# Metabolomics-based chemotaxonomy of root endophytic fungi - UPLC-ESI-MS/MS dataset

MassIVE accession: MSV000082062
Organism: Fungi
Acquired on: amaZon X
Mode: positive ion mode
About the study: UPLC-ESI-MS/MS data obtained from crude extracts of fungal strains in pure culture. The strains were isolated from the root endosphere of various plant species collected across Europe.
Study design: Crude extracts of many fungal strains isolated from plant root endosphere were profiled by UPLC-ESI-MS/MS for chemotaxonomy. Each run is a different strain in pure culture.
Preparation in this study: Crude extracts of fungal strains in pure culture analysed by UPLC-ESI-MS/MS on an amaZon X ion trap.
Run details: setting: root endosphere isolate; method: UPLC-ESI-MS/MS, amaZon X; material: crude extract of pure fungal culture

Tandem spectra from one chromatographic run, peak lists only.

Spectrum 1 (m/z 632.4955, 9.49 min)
321.994, 2; 337.117, 3; 384.235, 4; 455.188, 3; 475.332, 2; 502.289, 5; 503.280, 4; 504.243, 2; 519.221, 14; 520.255, 100; 521.257, 76; 522.257, 23; 523.229, 5; 573.194, 2; 579.319, 2; 586.343, 2; 589.364, 2; 595.053, 2; 613.066, 5; 613.411, 5; 614.325, 9; 615.326, 15

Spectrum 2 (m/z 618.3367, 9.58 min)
201.101, 9; 232.116, 2; 261.200, 3; 328.993, 4; 401.179, 13; 402.176, 5; 511.132, 3; 529.177, 18; 530.141, 4; 583.174, 4; 584.240, 3; 600.294, 8; 601.201, 100; 602.185, 20; 603.177, 2

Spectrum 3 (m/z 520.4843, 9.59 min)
175.084, 2; 184.053, 100; 184.965, 5; 275.209, 2; 291.001, 4; 425.710, 2; 447.803, 2; 486.364, 2; 501.280, 5; 502.280, 87; 503.328, 15; 504.274, 5

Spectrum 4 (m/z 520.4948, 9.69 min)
184.066, 40; 356.289, 5; 500.294, 3; 501.126, 3; 501.332, 2; 502.293, 100; 503.313, 25; 504.318, 4

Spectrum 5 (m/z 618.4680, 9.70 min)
201.093, 9; 218.093, 7; 261.240, 6; 265.326, 5; 400.215, 7; 401.126, 16; 402.235, 8; 421.253, 6; 483.195, 13; 489.238, 7; 499.330, 10; 517.141, 7; 529.134, 21; 530.127, 14; 575.050, 5; 583.155, 8; 584.320, 7; 599.302, 20; 600.298, 65; 601.198, 100; 602.229, 32; 603.277, 5

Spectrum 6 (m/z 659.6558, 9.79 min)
214.124, 15; 275.247, 6; 357.277, 3; 375.280, 3; 426.246, 5; 427.256, 7; 428.286, 5; 445.249, 7; 511.257, 5; 542.322, 4; 598.079, 3; 623.406, 3; 624.286, 23; 625.207, 12; 625.387, 3; 639.429, 4; 640.331, 75; 641.330, 30; 642.290, 100; 642.778, 3; 643.278, 45; 644.318, 3

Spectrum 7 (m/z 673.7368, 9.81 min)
214.098, 2; 232.144, 5; 276.191, 2; 283.138, 3; 319.339, 3; 357.280, 2; 500.415, 3; 501.364, 5; 507.247, 2; 511.349, 3; 529.329, 3; 546.343, 3; 638.306, 3; 639.324, 4; 640.339, 11; 653.554, 5; 654.402, 3; 655.481, 4; 656.368, 8; 657.356, 100; 658.305, 22

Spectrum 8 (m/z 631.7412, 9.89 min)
214.117, 10; 232.111, 48; 261.202, 6; 275.251, 61; 276.185, 7; 331.276, 12; 349.280, 10; 372.294, 9; 382.239, 9; 400.282, 22; 402.252, 14; 467.234, 14; 485.241, 20; 504.255, 7; 595.296, 7; 596.237, 9; 597.278, 9; 612.431, 13; 613.320, 48; 614.282, 100; 615.306, 40; 616.254, 30

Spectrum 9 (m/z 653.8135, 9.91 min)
261.015, 8; 277.097, 8; 388.098, 10; 407.175, 12; 441.269, 8; 506.246, 10; 507.249, 48; 508.292, 24; 509.290, 31; 525.311, 74; 526.266, 16; 527.310, 63; 566.252, 11; 608.328, 100; 609.312, 52; 610.315, 77; 611.156, 9; 635.303, 10; 636.257, 78; 637.308, 24; 638.260, 47; 639.203, 9

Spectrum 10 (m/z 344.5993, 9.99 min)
102.135, 63; 103.002, 4; 118.125, 6; 120.146, 97; 163.209, 4; 240.959, 2; 254.022, 3; 268.209, 2; 282.326, 8; 300.334, 100; 301.322, 21; 301.852, 2; 324.178, 2; 327.299, 3

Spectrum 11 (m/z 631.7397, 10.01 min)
214.119, 10; 232.139, 24; 275.268, 25; 283.195, 9; 331.202, 18; 349.286, 10; 400.330, 21; 401.336, 10; 402.294, 10; 453.235, 11; 467.295, 18; 484.322, 8; 485.337, 20; 521.250, 14; 586.196, 8; 587.299, 7; 597.319, 7; 612.387, 25; 613.281, 32; 614.323, 100; 615.309, 48; 616.288, 14

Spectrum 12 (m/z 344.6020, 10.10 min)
116.025, 8; 120.130, 100; 121.084, 8; 134.052, 7; 173.053, 8; 240.278, 36; 253.303, 10; 254.102, 8; 255.204, 17; 265.085, 10; 267.025, 28; 272.078, 7; 275.122, 7; 282.265, 9; 301.279, 17; 307.130, 13; 308.379, 22; 309.196, 8; 313.181, 9; 325.246, 52; 326.266, 35; 327.124, 47

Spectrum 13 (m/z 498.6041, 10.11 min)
236.141, 10; 237.021, 3; 480.370, 100; 481.354, 33; 482.317, 6

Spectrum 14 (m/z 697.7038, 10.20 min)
350.111, 7; 438.352, 7; 484.257, 8; 507.351, 8; 509.362, 7; 550.361, 19; 551.307, 43; 552.313, 17; 569.325, 80; 570.298, 22; 582.370, 7; 610.343, 7; 634.375, 12; 636.411, 6; 652.338, 100; 653.363, 37; 654.325, 10; 662.325, 10; 669.334, 17; 679.337, 34; 680.324, 64; 681.358, 23

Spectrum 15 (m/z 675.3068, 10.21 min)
214.086, 4; 232.092, 5; 283.137, 3; 357.253, 3; 426.273, 4; 451.161, 3; 507.322, 2; 511.306, 4; 598.266, 2; 629.314, 3; 638.230, 5; 639.334, 13; 640.330, 10; 655.340, 3; 656.340, 73; 657.317, 100; 658.342, 71; 659.263, 10; 660.374, 2

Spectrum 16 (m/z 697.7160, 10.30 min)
361.071, 16; 407.153, 13; 433.129, 63; 434.134, 22; 435.150, 34; 550.354, 39; 551.317, 68; 552.329, 27; 553.367, 22; 569.328, 94; 570.317, 35; 571.360, 40; 634.300, 15; 652.386, 100; 653.354, 59; 654.321, 56; 669.308, 21; 678.409, 19; 679.348, 59; 680.328, 76; 681.347, 54; 682.280, 23

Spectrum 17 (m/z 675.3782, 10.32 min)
214.043, 4; 232.160, 8; 283.123, 6; 301.201, 7; 373.281, 5; 376.128, 6; 404.264, 4; 405.156, 4; 416.317, 4; 499.297, 3; 511.211, 5; 629.356, 4; 632.273, 4; 638.335, 5; 639.324, 7; 640.155, 6; 640.315, 4; 655.395, 29; 656.333, 78; 657.324, 100; 658.291, 64; 659.346, 12

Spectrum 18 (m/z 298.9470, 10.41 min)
125.156, 12; 133.022, 9; 140.871, 12; 150.084, 10; 166.116, 9; 170.124, 17; 175.075, 8; 179.177, 8; 181.053, 9; 184.209, 9; 197.147, 12; 224.085, 22; 241.165, 18; 243.147, 8; 245.222, 65; 263.179, 100; 263.821, 8; 264.273, 14; 277.084, 11; 279.201, 43; 280.169, 53; 281.185, 31

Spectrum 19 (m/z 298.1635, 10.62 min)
112.116, 100; 127.022, 16; 139.147, 61; 212.239, 25; 226.236, 8; 240.053, 41; 278.073, 6; 296.334, 55

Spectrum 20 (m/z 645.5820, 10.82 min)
218.109, 24; 269.127, 9; 285.268, 7; 303.304, 44; 304.266, 9; 341.298, 6; 359.350, 21; 363.122, 11; 377.357, 12; 400.375, 6; 410.366, 6; 428.335, 26; 429.268, 8; 481.294, 7; 499.359, 16; 609.431, 7; 610.336, 11; 625.419, 6; 626.329, 88; 627.369, 73; 628.316, 100; 629.279, 26

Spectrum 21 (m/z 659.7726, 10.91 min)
214.100, 11; 215.126, 6; 232.100, 27; 283.129, 12; 303.268, 43; 304.274, 6; 341.339, 7; 359.276, 26; 360.238, 7; 377.231, 23; 378.282, 6; 400.287, 9; 410.301, 5; 428.310, 21; 451.176, 6; 495.343, 8; 513.310, 18; 623.382, 8; 624.294, 9; 641.390, 39; 642.342, 100; 643.334, 36

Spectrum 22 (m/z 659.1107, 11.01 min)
640.329, 100; 641.292, 39; 642.315, 10; 643.327, 2

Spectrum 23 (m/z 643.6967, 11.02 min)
196.142, 32; 197.139, 14; 198.167, 11; 214.148, 14; 215.175, 7; 314.179, 3; 427.139, 3; 428.240, 3; 429.249, 3; 514.303, 2; 527.260, 4; 528.202, 6; 529.242, 10; 530.310, 4; 614.300, 5; 626.274, 100; 627.273, 24; 640.274, 8; 641.354, 3

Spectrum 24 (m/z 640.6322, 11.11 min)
186.111, 4; 187.168, 2; 196.098, 100; 197.133, 12; 214.080, 49; 215.128, 9; 268.141, 4; 314.085, 5; 396.117, 3; 427.229, 26; 428.267, 6; 445.183, 4; 512.318, 2; 527.298, 43; 528.240, 11; 612.302, 17; 613.273, 6

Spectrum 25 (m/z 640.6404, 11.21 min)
186.128, 4; 196.113, 100; 197.145, 15; 214.110, 52; 215.139, 6; 314.203, 8; 399.234, 5; 414.268, 3; 426.950, 8; 427.216, 30; 428.160, 7; 428.346, 4; 445.163, 3; 527.222, 39; 528.268, 11; 612.315, 18; 613.061, 2; 613.297, 3

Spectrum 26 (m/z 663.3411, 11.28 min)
218.140, 7; 236.051, 4; 336.157, 73; 337.122, 12; 338.132, 3; 354.148, 6; 449.248, 26; 450.278, 5; 467.272, 2; 549.244, 100; 550.261, 21; 551.204, 6

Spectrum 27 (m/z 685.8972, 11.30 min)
196.147, 13; 214.122, 4; 427.256, 5; 445.165, 3; 527.273, 2; 612.259, 2; 640.320, 100; 641.288, 35; 642.331, 6; 668.448, 3

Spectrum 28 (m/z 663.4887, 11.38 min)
218.128, 9; 236.116, 4; 336.146, 77; 337.141, 16; 338.157, 3; 354.175, 9; 355.092, 3; 449.271, 30; 450.197, 7; 549.241, 100; 550.245, 19; 551.253, 4

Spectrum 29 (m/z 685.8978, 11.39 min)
196.131, 10; 214.159, 5; 427.295, 3; 527.285, 3; 541.310, 8; 542.296, 2; 612.296, 3; 640.351, 100; 641.276, 28; 642.309, 5

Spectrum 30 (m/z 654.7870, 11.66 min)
186.129, 9; 196.132, 81; 197.175, 14; 200.001, 7; 210.128, 100; 211.093, 14; 214.085, 53; 215.141, 7; 228.154, 24; 328.260, 3; 427.253, 18; 428.299, 5; 441.232, 30; 442.296, 11; 459.233, 4; 527.247, 20; 528.338, 9; 541.259, 43; 542.203, 10; 626.282, 19; 627.322, 5; 636.222, 6

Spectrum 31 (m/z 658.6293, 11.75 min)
221.128, 2; 265.079, 4; 271.179, 8; 315.223, 5; 353.142, 2; 355.147, 2; 371.198, 3; 415.238, 3; 459.239, 16; 460.214, 3; 553.425, 3; 597.333, 6; 640.287, 19; 641.389, 100; 642.322, 20

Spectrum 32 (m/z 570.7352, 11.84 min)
177.089, 2; 270.987, 3; 315.240, 5; 371.191, 18; 372.173, 3; 465.305, 4; 510.300, 2; 553.339, 100; 554.340, 22; 555.394, 3

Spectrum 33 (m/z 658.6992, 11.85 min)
196.194, 3; 210.122, 3; 221.073, 2; 265.097, 3; 271.231, 2; 283.079, 3; 309.072, 3; 353.121, 3; 459.241, 7; 509.287, 2; 597.354, 3; 640.308, 100; 641.320, 59; 642.324, 18

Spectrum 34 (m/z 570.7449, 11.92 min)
177.033, 3; 221.150, 3; 265.140, 3; 271.169, 4; 283.220, 2; 309.127, 2; 315.185, 4; 371.189, 18; 372.258, 3; 465.268, 3; 509.394, 3; 553.316, 100; 554.293, 28; 555.299, 4

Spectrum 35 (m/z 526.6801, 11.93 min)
315.186, 5; 327.173, 17; 328.178, 2; 465.308, 2; 509.305, 100; 510.320, 30; 511.330, 7

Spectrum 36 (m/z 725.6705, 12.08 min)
249.111, 3; 251.121, 3; 341.317, 3; 377.298, 5; 393.295, 4; 395.254, 4; 399.288, 6; 405.310, 12; 406.234, 3; 417.296, 22; 418.337, 6; 423.306, 8; 435.316, 100; 436.288, 27; 453.277, 65; 454.266, 16; 689.516, 8; 695.428, 7; 706.520, 3; 707.471, 17; 708.126, 5; 708.428, 7

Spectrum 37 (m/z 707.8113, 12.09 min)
265.254, 5; 269.178, 5; 279.208, 5; 295.230, 9; 349.285, 5; 377.243, 12; 378.177, 5; 399.323, 11; 400.292, 10; 405.271, 10; 406.273, 6; 417.302, 58; 418.361, 16; 435.280, 100; 436.332, 27; 453.229, 12; 631.374, 8; 671.344, 6; 672.405, 4; 688.928, 11; 689.442, 80; 690.455, 31

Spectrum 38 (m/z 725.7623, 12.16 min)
251.165, 4; 265.106, 3; 279.214, 3; 341.194, 4; 393.293, 3; 399.349, 4; 405.308, 16; 417.347, 12; 418.318, 5; 423.362, 10; 434.735, 3; 435.309, 100; 436.308, 26; 453.272, 66; 454.277, 21; 689.430, 5; 694.981, 3; 695.399, 5; 706.237, 3; 707.486, 24; 708.140, 4; 708.419, 5

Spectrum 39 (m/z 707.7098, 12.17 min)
249.137, 5; 269.254, 4; 277.181, 4; 295.262, 4; 377.270, 8; 389.329, 4; 399.311, 16; 400.365, 4; 405.259, 16; 407.390, 4; 417.298, 46; 418.283, 15; 423.323, 4; 435.291, 100; 436.290, 26; 453.263, 13; 631.458, 7; 671.480, 9; 672.445, 4; 689.038, 15; 689.386, 70; 690.379, 33

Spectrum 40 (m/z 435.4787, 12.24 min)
195.099, 17; 209.101, 19; 249.170, 16; 251.171, 98; 263.153, 21; 265.150, 15; 275.115, 13; 277.184, 100; 278.242, 23; 291.218, 22; 305.148, 22; 333.234, 17; 341.227, 15; 365.275, 24; 376.274, 14; 393.228, 41; 394.298, 21; 399.279, 30; 405.304, 86; 406.277, 30; 417.277, 80; 418.306, 19

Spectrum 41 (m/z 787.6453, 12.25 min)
251.130, 8; 277.150, 4; 393.282, 6; 399.279, 4; 405.375, 9; 409.322, 18; 410.331, 3; 417.312, 15; 435.323, 100; 436.325, 25; 437.147, 3; 453.268, 22; 454.278, 7; 646.455, 3; 671.540, 7; 672.486, 3; 689.493, 20; 690.412, 4; 705.996, 3; 706.682, 4; 707.390, 54; 708.403, 20

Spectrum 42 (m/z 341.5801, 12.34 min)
109.147, 42; 121.163, 24; 149.154, 37; 161.032, 32; 163.155, 41; 175.166, 28; 176.090, 26; 177.148, 50; 178.169, 20; 183.058, 26; 189.207, 52; 191.215, 46; 201.132, 33; 203.087, 37; 217.117, 100; 231.245, 65; 232.145, 26; 243.234, 47; 257.247, 51; 285.247, 96; 298.155, 23; 324.287, 70

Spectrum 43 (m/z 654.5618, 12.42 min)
224.125, 17; 225.103, 3; 298.968, 2; 346.235, 7; 375.276, 3; 431.240, 100; 432.210, 14; 470.258, 4

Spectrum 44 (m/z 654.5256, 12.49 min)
224.167, 22; 346.148, 4; 430.320, 8; 431.241, 100; 432.205, 23; 470.301, 3

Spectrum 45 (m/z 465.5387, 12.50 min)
199.084, 22; 203.178, 15; 239.209, 13; 245.147, 7; 283.209, 11; 312.178, 14; 333.249, 9; 339.303, 11; 362.209, 9; 385.419, 15; 395.178, 6; 421.257, 51; 422.275, 20; 425.385, 27; 426.303, 8; 437.366, 6; 443.178, 7; 446.375, 23; 447.316, 69; 448.191, 14; 449.330, 100; 450.396, 11

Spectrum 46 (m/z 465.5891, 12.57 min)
239.177, 18; 283.115, 7; 333.216, 10; 372.220, 7; 385.267, 9; 391.335, 6; 403.161, 6; 404.147, 8; 406.319, 6; 421.316, 15; 422.435, 10; 425.187, 9; 425.331, 7; 430.390, 7; 446.330, 17; 447.284, 33; 448.148, 6; 448.389, 14; 449.301, 100; 450.361, 11; 456.240, 39; 456.751, 13

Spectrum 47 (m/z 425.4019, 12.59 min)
175.137, 14; 187.059, 12; 217.134, 9; 229.137, 16; 231.186, 19; 255.112, 27; 269.177, 10; 283.126, 30; 285.293, 34; 297.145, 12; 299.147, 16; 301.129, 34; 323.183, 10; 341.122, 11; 355.202, 11; 356.257, 10; 379.236, 12; 389.189, 15; 406.293, 26; 407.320, 100; 408.293, 35; 409.183, 10

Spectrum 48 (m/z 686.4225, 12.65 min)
221.072, 4; 283.164, 4; 309.199, 4; 327.269, 4; 343.246, 4; 459.213, 11; 460.294, 3; 537.350, 2; 541.261, 3; 581.300, 5; 625.322, 5; 640.368, 98; 641.350, 46; 642.325, 9; 666.490, 2; 667.460, 3; 668.400, 96; 669.385, 100; 670.378, 31

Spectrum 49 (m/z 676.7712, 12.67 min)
349.224, 8; 362.186, 15; 363.213, 7; 430.265, 8; 431.319, 5; 448.276, 77; 449.285, 22; 463.244, 8; 476.250, 41; 477.302, 19; 478.265, 7; 544.292, 18; 545.310, 9; 562.305, 100; 563.312, 34; 564.314, 9; 577.270, 12; 590.250, 38; 591.248, 15; 592.272, 6; 648.326, 11; 649.374, 6

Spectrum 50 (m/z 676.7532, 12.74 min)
349.225, 13; 362.230, 28; 363.206, 9; 364.211, 7; 430.350, 7; 448.314, 71; 449.298, 17; 463.240, 8; 464.237, 7; 476.261, 100; 477.261, 27; 478.217, 12; 544.294, 35; 545.286, 8; 562.309, 98; 563.294, 35; 577.295, 20; 578.304, 7; 590.268, 87; 591.254, 24; 648.362, 13; 649.276, 6

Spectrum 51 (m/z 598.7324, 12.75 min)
221.038, 3; 353.128, 2; 371.173, 23; 372.268, 3; 493.346, 4; 581.343, 100; 582.363, 17; 583.311, 4

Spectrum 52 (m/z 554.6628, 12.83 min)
299.209, 3; 327.188, 18; 343.261, 3; 355.040, 4; 371.007, 9; 371.995, 2; 536.881, 4; 537.356, 100; 538.322, 25

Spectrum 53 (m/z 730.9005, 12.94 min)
219.002, 3; 221.066, 6; 265.100, 6; 283.268, 2; 299.227, 7; 309.134, 5; 311.160, 3; 343.204, 14; 353.112, 6; 397.070, 3; 415.242, 4; 449.391, 3; 460.323, 3; 493.295, 2; 503.251, 22; 504.164, 2; 581.239, 2; 625.046, 2; 625.358, 5; 669.419, 8; 713.428, 100; 714.355, 17

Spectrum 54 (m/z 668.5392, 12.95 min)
224.184, 14; 346.213, 7; 445.261, 100; 446.221, 22; 470.239, 5

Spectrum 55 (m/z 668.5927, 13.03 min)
224.169, 16; 225.182, 2; 346.195, 7; 445.262, 100; 446.252, 22; 470.269, 5

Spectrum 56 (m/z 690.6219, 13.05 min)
246.138, 7; 305.205, 5; 317.259, 5; 353.208, 3; 363.221, 19; 364.213, 5; 365.189, 6; 416.311, 3; 431.253, 5; 444.238, 5; 462.292, 90; 463.279, 21; 464.312, 5; 477.256, 21; 478.274, 8; 558.304, 3; 576.307, 100; 577.277, 23; 578.290, 6; 591.287, 24; 592.231, 9; 662.373, 8

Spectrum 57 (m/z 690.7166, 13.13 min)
246.144, 6; 251.151, 3; 305.195, 3; 317.160, 4; 363.190, 13; 365.193, 3; 416.247, 3; 431.308, 3; 432.358, 3; 462.275, 83; 463.329, 21; 464.347, 3; 477.259, 14; 478.302, 5; 480.287, 3; 545.151, 3; 576.293, 100; 577.315, 19; 578.284, 3; 591.232, 17; 592.297, 7; 662.374, 6

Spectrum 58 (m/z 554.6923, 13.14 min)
221.053, 2; 299.100, 3; 327.158, 22; 328.196, 5; 343.165, 5; 344.047, 2; 536.800, 5; 537.327, 100; 538.348, 28; 539.425, 3

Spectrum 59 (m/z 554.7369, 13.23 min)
177.114, 2; 221.052, 2; 327.185, 16; 328.112, 2; 342.988, 3; 343.262, 4; 537.361, 100; 538.329, 25

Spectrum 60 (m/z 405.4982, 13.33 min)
133.080, 17; 151.089, 9; 177.033, 17; 195.074, 100; 196.074, 7; 251.258, 4; 266.241, 2; 299.183, 4; 335.082, 2; 361.184, 13; 389.284, 5

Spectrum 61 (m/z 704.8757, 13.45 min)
246.108, 5; 331.223, 3; 363.164, 4; 365.207, 6; 377.179, 8; 430.385, 3; 445.288, 5; 458.296, 6; 462.279, 2; 476.282, 95; 477.270, 27; 478.315, 7; 491.287, 19; 492.275, 6; 544.267, 3; 559.313, 4; 590.300, 100; 591.307, 38; 592.278, 5; 605.311, 19; 606.274, 6; 676.267, 4

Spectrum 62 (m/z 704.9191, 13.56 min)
246.147, 4; 317.232, 3; 363.181, 7; 364.291, 3; 365.198, 3; 377.217, 3; 430.355, 4; 431.305, 3; 458.265, 6; 476.321, 71; 477.281, 30; 478.326, 8; 491.219, 6; 492.272, 5; 572.314, 7; 590.325, 100; 591.305, 34; 592.330, 9; 605.293, 7; 606.388, 4; 676.427, 6; 677.357, 3

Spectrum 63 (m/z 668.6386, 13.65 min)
224.139, 17; 346.213, 8; 347.127, 3; 445.242, 100; 446.247, 22; 470.255, 3
